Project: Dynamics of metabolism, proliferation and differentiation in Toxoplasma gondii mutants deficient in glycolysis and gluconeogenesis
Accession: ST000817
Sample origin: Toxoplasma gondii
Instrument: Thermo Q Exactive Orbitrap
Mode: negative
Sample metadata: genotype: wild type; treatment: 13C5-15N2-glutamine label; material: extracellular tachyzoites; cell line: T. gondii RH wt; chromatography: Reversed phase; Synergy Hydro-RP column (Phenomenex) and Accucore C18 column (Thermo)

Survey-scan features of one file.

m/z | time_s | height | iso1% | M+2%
272.232 | 1099 | 5.3e4 | - | -
568.364 | 1099 | 3.4e5 | - | -
508.209 | 1099 | 9.0e4 | - | -
500.177 | 1100 | 7.8e4 | - | -
386.863 | 1100 | 4.3e4 | - | -
388.859 | 1100 | 3.5e4 | - | -
237.091 | 1100 | 9.2e4 | - | -
271.228 | 1101 | 3.0e5 | - | -
510.206 | 1101 | 3.9e4 | - | -
498.180 | 1101 | 1.4e5 | - | -
480.310 | 1102 | 6.9e4 | - | -
569.367 | 1102 | 1.1e5 | - | -
499.183 | 1103 | 4.1e4 | - | -
328.904 | 1103 | 6.6e4 | - | -
299.919 | 1104 | 7.3e4 | - | -
226.966 | 1104 | 4.1e4 | - | -
127.873 | 1104 | 3.7e4 | - | -
260.916 | 1105 | 8.0e4 | - | -
130.983 | 1105 | 4.6e4 | - | -
518.179 | 1105 | 4.2e4 | - | -
158.978 | 1105 | 2.9e5 | 14 | -
257.919 | 1105 | 5.2e4 | - | -
187.941 | 1105 | 1.8e5 | - | -
362.876 | 1105 | 1.3e5 | - | -
469.139 | 1105 | 6.7e4 | - | -
182.899 | 1105 | 4.5e4 | - | -
164.894 | 1106 | 6.1e4 | - | -
173.925 | 1106 | 4.1e4 | - | -
161.841 | 1106 | 1.7e5 | - | -
169.873 | 1106 | 9.9e4 | - | -
162.841 | 1106 | 8.7e4 | - | -
179.902 | 1106 | 6.9e4 | - | -
166.835 | 1106 | 3.6e4 | - | -
171.830 | 1106 | 7.8e4 | - | -
550.160 | 1106 | 6.6e4 | 34 | -
171.870 | 1106 | 6.5e4 | - | -
125.883 | 1106 | 5.9e4 | - | -
464.288 | 1106 | 4.5e4 | - | -
166.891 | 1106 | 4.0e4 | - | -
218.811 | 1106 | 4.7e4 | - | -
